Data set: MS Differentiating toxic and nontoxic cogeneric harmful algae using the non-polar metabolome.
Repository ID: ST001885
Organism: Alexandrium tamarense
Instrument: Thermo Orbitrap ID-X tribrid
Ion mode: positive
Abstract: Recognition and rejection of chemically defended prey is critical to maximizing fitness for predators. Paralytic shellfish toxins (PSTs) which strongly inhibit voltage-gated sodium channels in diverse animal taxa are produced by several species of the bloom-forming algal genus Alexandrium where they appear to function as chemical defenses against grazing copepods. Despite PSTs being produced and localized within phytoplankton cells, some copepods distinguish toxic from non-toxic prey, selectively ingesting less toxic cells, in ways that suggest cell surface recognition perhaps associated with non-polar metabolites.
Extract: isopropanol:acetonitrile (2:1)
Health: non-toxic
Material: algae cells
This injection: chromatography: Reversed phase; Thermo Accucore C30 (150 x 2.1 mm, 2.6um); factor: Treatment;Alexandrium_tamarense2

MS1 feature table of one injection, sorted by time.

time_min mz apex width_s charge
7.21 992.770 1.6e6 3 1
7.21 1034.817 4.7e6 3 1
7.21 1048.833 3.2e6 3 1
7.21 865.689 1.6e6 6 1
7.21 1419.138 1.6e6 3 1
7.21 998.817 1.2e6 4 1
7.21 919.679 1.0e6 4 -
7.22 1084.833 4.2e6 3 1
7.22 1019.710 3.5e6 4 1
7.22 922.771 3.1e6 3 1
7.22 1098.849 2.6e6 3 1
7.22 1229.346 1.9e6 3 1
7.22 992.849 1.7e6 4 1
7.22 1042.786 1.6e6 3 1
7.22 1445.153 1.4e6 3 1
7.22 926.724 1.3e6 4 1
7.22 906.776 1.2e6 7 1
7.23 912.765 3.3e6 12 -
7.23 866.723 1.3e6 4 1
7.24 843.647 2.8e6 4 1
7.24 824.677 1.4e6 4 1
7.24 1006.865 1.2e6 3 1
7.25 922.786 4.2e6 4 1
7.25 800.716 3.3e6 4 1
7.25 900.708 1.3e6 14 1
7.25 896.734 6.7e5 3 1
7.26 867.648 3.0e6 3 1
7.26 943.631 2.3e6 4 1
7.26 1733.366 8.0e5 3 1
7.26 1759.382 7.9e5 2 1
7.27 938.781 4.8e6 7 1
7.27 836.734 4.5e6 4 1
7.27 850.692 2.9e6 5 1
7.27 916.739 2.5e6 3 1
7.27 956.828 1.6e6 6 1
7.27 774.661 1.2e6 7 1
7.27 744.651 1.1e6 4 1
7.27 943.736 7.4e5 7 1
7.28 762.661 2.9e6 4 1
7.28 906.812 1.8e6 4 1
7.28 930.812 1.4e6 9 1
7.28 730.614 1.2e6 4 1
7.28 921.529 1.2e6 4 1
7.28 970.843 1.0e6 6 1
7.28 864.765 9.2e5 2 -
7.28 944.828 7.9e5 9 1
7.28 870.755 7.3e5 3 1
7.28 920.828 7.0e5 4 1
7.28 841.689 6.7e5 5 -
7.29 1084.852 1.0e6 8 1
7.29 968.770 9.9e5 3 -
7.30 1096.852 4.7e6 4 1
7.30 1024.833 3.0e6 4 1
7.30 1074.848 2.9e6 4 1
7.30 1018.786 1.6e6 3 1
7.30 969.774 9.9e5 4 -
7.30 856.739 8.3e5 3 1
7.30 1542.078 8.1e5 4 1
7.30 1086.818 8.0e5 3 1
7.30 698.630 7.8e5 4 -
7.31 1010.817 4.3e6 5 1
7.31 1060.833 4.2e6 3 1
7.31 838.729 4.0e6 4 1
7.31 812.677 3.5e6 7 1
7.31 995.710 3.4e6 3 1
7.31 754.635 2.9e6 3 1
7.31 737.608 2.2e6 3 1
7.31 890.781 1.1e6 6 1
7.31 812.734 1.1e6 6 1
7.31 962.781 8.1e5 6 -
7.31 1242.985 7.6e5 5 -
7.32 945.694 2.8e6 4 1
7.32 784.703 1.6e6 4 1
7.32 843.705 1.2e6 5 1
7.32 864.765 7.8e5 5 -
7.32 624.572 7.0e5 3 -
7.32 1402.968 2.8e6 4 1
7.32 720.650 1.5e6 3 1
7.32 891.705 1.5e6 7 1
7.32 948.765 1.3e6 6 1
7.32 889.768 9.2e5 3 -
7.33 862.750 2.1e6 9 -
7.33 838.750 1.9e6 5 1
7.33 1303.365 1.1e6 4 1
7.34 869.663 3.1e6 5 1
7.34 945.610 1.9e6 4 1
7.34 784.718 1.1e6 4 1
7.34 1327.064 8.1e5 5 1
7.34 871.823 7.4e5 3 1
7.35 919.679 4.3e6 4 1
7.35 998.817 3.1e6 4 1
7.35 1442.046 6.8e5 4 1
7.36 948.802 3.4e6 5 1
7.36 893.743 7.2e5 4 -
7.37 876.708 2.1e6 5 1
7.37 1421.153 1.6e6 3 1
7.37 998.781 1.5e6 7 1
7.37 775.621 1.1e6 3 1
7.37 800.677 8.9e5 6 1
7.38 908.792 2.1e6 4 1
7.38 942.755 1.7e6 3 -
7.38 711.571 8.1e5 4 1
7.38 798.676 8.0e5 4 1
7.39 1447.169 4.8e6 4 1
7.39 858.755 4.6e6 3 1
7.39 872.771 2.8e6 3 1
7.39 793.632 2.6e6 3 1
7.39 1473.184 2.4e6 3 1
7.39 943.758 2.0e6 4 -
7.39 882.776 1.9e6 4 1
7.39 906.776 1.3e6 4 1
7.39 1066.786 1.2e6 3 1
7.39 748.661 7.4e5 7 -
7.39 1568.094 7.1e5 4 1
7.40 1043.789 2.3e6 4 1
7.40 913.620 1.6e6 4 1
7.40 1036.833 1.4e6 3 1
7.40 971.710 1.2e6 3 1
7.40 846.718 7.6e5 5 1
7.41 845.663 3.0e6 5 1
7.41 1405.122 1.6e6 6 1
7.41 978.755 1.1e6 4 1
7.41 1050.849 8.3e5 7 1
7.41 889.769 7.9e5 16 -
7.42 868.739 1.9e6 4 1
7.43 924.802 4.9e6 4 1
7.43 919.758 2.7e6 4 -
7.43 918.755 2.7e6 3 -
7.43 1713.396 1.1e6 4 1
7.43 1468.062 6.7e5 5 1
7.43 776.677 2.0e6 4 1
7.43 888.766 1.5e6 13 -
7.43 1431.138 1.3e6 5 1
7.43 810.734 1.2e6 3 1
7.43 1787.412 1.2e6 4 1
7.43 932.771 9.3e5 3 1
7.43 173.448 8.8e5 6 -
7.43 1519.081 8.8e5 7 -
7.43 1839.441 8.1e5 3 1
7.44 1763.412 2.0e6 4 1
7.44 1813.428 1.5e6 3 1
7.44 946.786 1.1e6 4 1
7.44 1069.735 1.1e6 4 1
7.44 896.770 8.5e5 6 1
7.44 1768.367 7.9e5 3 1
7.45 984.802 4.9e6 4 1
7.45 1024.833 3.7e6 4 1
7.45 852.708 2.7e6 4 1
7.45 938.781 2.2e6 6 -
7.45 999.821 1.9e6 5 1
7.45 972.802 1.2e6 4 1
7.45 1018.784 1.2e6 2 -
7.45 1494.077 1.2e6 4 1
7.45 1377.383 7.8e5 4 1
7.46 902.723 4.6e6 4 1
7.46 826.692 3.6e6 3 1
7.46 945.694 3.2e6 4 1
7.46 712.645 2.3e6 5 1
7.46 866.781 1.7e6 4 1
7.46 958.786 1.4e6 3 1
7.46 919.748 1.3e6 2 1
7.46 670.635 1.0e6 5 1
7.46 173.449 9.4e5 6 -
7.46 1518.078 8.8e5 7 -
7.46 956.792 8.7e5 7 1
7.47 1018.786 2.4e6 3 1
7.47 892.796 1.3e6 4 1
7.48 1567.038 4.9e6 5 1
7.48 884.771 3.0e6 3 1
7.48 808.739 1.0e6 5 1
7.49 738.661 4.0e6 4 1
7.49 1544.093 3.8e6 4 1
7.49 1068.802 2.8e6 3 1
7.49 788.656 1.4e6 4 1
7.49 1431.000 1.3e6 4 1
7.49 970.786 8.7e5 8 -
7.49 950.802 8.0e5 3 1
7.50 786.734 2.3e6 4 1
7.50 873.838 1.9e6 4 1
7.50 1062.849 1.7e6 4 1
7.50 997.726 1.6e6 3 1
7.50 887.854 1.5e6 3 1
7.50 940.797 1.4e6 4 1
7.50 898.786 1.4e6 4 1
7.50 819.648 1.1e6 4 1
7.50 1076.864 9.3e5 3 1
7.50 792.687 6.9e5 4 1
7.51 913.769 2.0e6 4 -
7.51 764.677 1.7e6 4 1
7.51 1020.880 6.8e5 3 1
7.51 1020.802 6.7e5 2 1
7.51 1419.138 6.7e5 4 1
7.52 1591.175 7.8e5 6 1
7.52 1418.046 6.9e5 4 -
7.53 897.695 2.0e6 4 1
7.54 923.854 4.7e6 4 1
7.54 937.870 3.4e6 4 1
7.54 977.836 1.9e6 3 -
7.54 895.749 1.6e6 3 -
7.55 1444.062 4.5e6 4 1
